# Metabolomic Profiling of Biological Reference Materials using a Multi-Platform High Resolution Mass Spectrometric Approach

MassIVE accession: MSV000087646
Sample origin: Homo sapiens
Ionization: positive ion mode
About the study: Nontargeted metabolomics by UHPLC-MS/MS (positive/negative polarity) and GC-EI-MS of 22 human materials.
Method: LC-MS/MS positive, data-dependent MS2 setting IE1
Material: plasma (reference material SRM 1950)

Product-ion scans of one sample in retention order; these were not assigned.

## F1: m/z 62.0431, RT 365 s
(62.0432,100%),
(55.1939,2%),
(55.1502,2%),
(52.2092,2%)

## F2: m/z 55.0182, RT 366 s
(55.0182,17%),
(53.0389,100%),
(53.0026,43%),
(51.0233,3%)

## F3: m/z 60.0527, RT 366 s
(60.0527,100%),
(54.0059,1%)

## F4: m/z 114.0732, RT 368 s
(108.9583,16%),
(91.0573,22%),
(90.9476,65%),
(86.0712,4%),
(73.0468,6%),
(72.9371,100%),
(72.0807,5%)

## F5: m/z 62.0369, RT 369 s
(62.0432,100%),
(62.0369,70%),
(62.0322,14%)

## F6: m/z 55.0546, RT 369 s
(55.0546,100%),
(53.0390,39%),
(53.0026,16%),
(51.0233,1%)

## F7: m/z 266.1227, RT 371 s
(266.1246,8%),
(252.7606,6%),
(243.1071,45%),
(241.0910,100%),
(199.0445,52%),
(197.0287,19%),
(185.0287,15%),
(156.9972,34%),
(142.9818,8%),
(97.9736,5%),
(95.9827,4%),
(54.9780,4%)

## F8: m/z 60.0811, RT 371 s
(60.0810,100%),
(54.0058,2%)

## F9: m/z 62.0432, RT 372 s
(62.0432,100%),
(59.6837,2%),
(59.0412,2%),
(56.2789,2%)

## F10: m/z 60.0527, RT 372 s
(60.0527,100%),
(54.0059,1%)

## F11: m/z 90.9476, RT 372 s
(90.9476,62%),
(81.0003,4%),
(79.0209,8%),
(73.0468,24%),
(72.9371,100%),
(65.0388,5%),
(62.9899,3%),
(61.0106,3%),
(55.9348,3%)

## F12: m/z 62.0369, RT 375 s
(62.0369,100%),
(60.5238,3%),
(59.8884,3%),
(55.8714,3%)

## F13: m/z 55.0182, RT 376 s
(55.0182,15%),
(53.0389,100%),
(53.0026,47%),
(51.0233,3%)

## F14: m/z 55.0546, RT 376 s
(55.0546,100%),
(53.0389,37%),
(53.0026,17%),
(51.0233,2%)

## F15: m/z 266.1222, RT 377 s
(266.1245,16%),
(243.1066,60%),
(241.0911,100%),
(199.0442,56%),
(197.0286,16%),
(185.0292,10%),
(159.0128,11%),
(156.9969,33%),
(155.1041,5%),
(71.0439,6%),
(68.8946,4%),
(56.9553,4%)

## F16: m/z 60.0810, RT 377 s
(60.0810,100%),
(54.0057,2%)

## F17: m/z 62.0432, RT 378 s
(62.0432,100%),
(54.2689,2%)

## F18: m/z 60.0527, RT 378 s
(60.0528,100%),
(56.9213,1%),
(54.0060,1%)

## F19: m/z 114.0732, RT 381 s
(108.9582,16%),
(91.0573,21%),
(90.9476,64%),
(86.0712,4%),
(73.0468,5%),
(72.9371,100%),
(72.0807,4%)

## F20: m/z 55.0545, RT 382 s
(55.0545,100%),
(53.0389,37%),
(53.0026,18%),
(51.0233,2%)

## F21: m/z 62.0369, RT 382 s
(62.0432,100%),
(62.0369,67%),
(62.0321,19%)

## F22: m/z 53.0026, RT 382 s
(53.0026,100%),
(51.0233,2%),
(50.0156,1%)

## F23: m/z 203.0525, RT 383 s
(203.0525,100%),
(192.9116,7%)

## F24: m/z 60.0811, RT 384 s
(60.0810,100%),
(54.0060,2%),
(51.9646,2%)

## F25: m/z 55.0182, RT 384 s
(55.0182,16%),
(53.0389,100%),
(53.0026,46%),
(51.0233,5%)

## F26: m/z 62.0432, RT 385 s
(62.0432,100%),
(60.5338,2%),
(55.4657,2%),
(52.3138,2%)

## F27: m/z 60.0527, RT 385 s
(60.0810,42%),
(60.0528,100%),
(60.0447,40%),
(59.9306,1%)

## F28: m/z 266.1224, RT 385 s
(266.1240,15%),
(249.0705,6%),
(243.1069,50%),
(241.0912,100%),
(199.0443,50%),
(197.0280,19%),
(185.0285,7%),
(156.9969,35%),
(99.1006,7%)

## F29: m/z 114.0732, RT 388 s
(108.9583,17%),
(91.0573,26%),
(90.9476,64%),
(86.0712,5%),
(73.0468,6%),
(72.9371,100%),
(72.0808,5%)

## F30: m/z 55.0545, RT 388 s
(55.0546,100%),
(53.0389,37%),
(53.0025,17%),
(51.0232,1%)

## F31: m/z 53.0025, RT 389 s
(53.0026,100%),
(51.0233,2%),
(50.0155,1%)

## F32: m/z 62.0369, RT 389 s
(62.0432,100%),
(62.0369,61%),
(62.0321,17%),
(61.0647,2%)

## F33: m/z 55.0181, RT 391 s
(55.0181,16%),
(53.0389,100%),
(53.0025,44%),
(51.0233,2%)

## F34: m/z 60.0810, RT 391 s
(60.0810,100%),
(53.0808,2%)

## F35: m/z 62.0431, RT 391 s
(62.0432,100%),
(54.9556,2%),
(54.0446,2%)

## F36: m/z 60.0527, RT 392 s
(60.0527,100%),
(55.0218,1%),
(54.0059,1%),
(53.9797,1%)

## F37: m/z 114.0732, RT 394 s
(108.9582,16%),
(91.0573,17%),
(90.9476,63%),
(86.0711,3%),
(73.0467,4%),
(72.9371,100%),
(72.0808,3%)

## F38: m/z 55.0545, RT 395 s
(55.0545,100%),
(53.0389,34%),
(53.0025,15%),
(51.0232,2%)

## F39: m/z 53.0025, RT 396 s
(53.0025,100%),
(51.0233,2%),
(50.0154,1%)

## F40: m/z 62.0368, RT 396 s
(62.0432,100%),
(62.0369,68%),
(62.0321,17%)

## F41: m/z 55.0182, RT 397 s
(55.0182,13%),
(53.0389,100%),
(53.0025,42%),
(51.0232,4%)

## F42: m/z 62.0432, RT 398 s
(62.0432,100%),
(60.2648,2%),
(59.1379,2%)

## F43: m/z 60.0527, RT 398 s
(60.0527,100%),
(54.0058,1%)

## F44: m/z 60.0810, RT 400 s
(60.0810,100%),
(54.0343,2%),
(54.0057,2%)

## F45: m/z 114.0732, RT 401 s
(108.9583,18%),
(91.0573,24%),
(90.9477,67%),
(86.0713,4%),
(73.0468,6%),
(72.9371,100%),
(72.0808,5%)

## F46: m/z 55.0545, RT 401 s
(55.0546,100%),
(53.0389,35%),
(53.0025,14%),
(51.0233,1%)

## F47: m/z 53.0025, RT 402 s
(53.0025,100%),
(51.0233,2%),
(50.0155,1%)

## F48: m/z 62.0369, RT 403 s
(62.0369,100%),
(52.0492,3%),
(50.6525,3%)

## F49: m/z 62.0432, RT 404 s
(62.0432,100%),
(55.0517,2%),
(53.6682,2%),
(53.3145,2%)

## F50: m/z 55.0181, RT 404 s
(55.0181,17%),
(53.0389,100%),
(53.0025,40%),
(51.0233,5%)

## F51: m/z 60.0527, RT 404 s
(60.0527,100%),
(54.0058,1%)

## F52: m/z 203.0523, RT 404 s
(203.0525,100%),
(157.0759,49%)

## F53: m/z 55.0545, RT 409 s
(55.0545,100%),
(53.3935,1%),
(53.0389,39%),
(53.0025,18%),
(51.0233,1%)

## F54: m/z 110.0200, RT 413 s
(105.0032,100%),
(100.0243,48%),
(87.0040,18%),
(86.9928,32%),
(82.0651,53%),
(68.9822,16%),
(68.9626,7%),
(68.8936,7%),
(65.0265,7%),
(57.9913,6%)

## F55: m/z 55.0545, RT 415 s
(55.0545,100%),
(53.0389,37%),
(53.0025,16%),
(51.0232,2%)

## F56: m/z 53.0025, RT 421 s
(53.0026,100%),
(51.0233,2%),
(50.0155,1%)

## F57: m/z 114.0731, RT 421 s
(108.9582,13%),
(91.0573,12%),
(90.9476,56%),
(86.0712,2%),
(73.0467,3%),
(72.9371,100%),
(72.0808,2%)

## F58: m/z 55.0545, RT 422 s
(55.0545,100%),
(53.0389,37%),
(53.0025,18%),
(51.0233,2%)

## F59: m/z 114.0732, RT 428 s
(108.9582,13%),
(91.0573,12%),
(90.9476,60%),
(86.0712,2%),
(73.0468,3%),
(72.9371,100%)

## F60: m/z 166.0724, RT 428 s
(166.0724,100%),
(148.1124,4%),
(142.9670,5%),
(121.1007,2%),
(120.0809,5%),
(115.9644,2%),
(62.9577,2%)
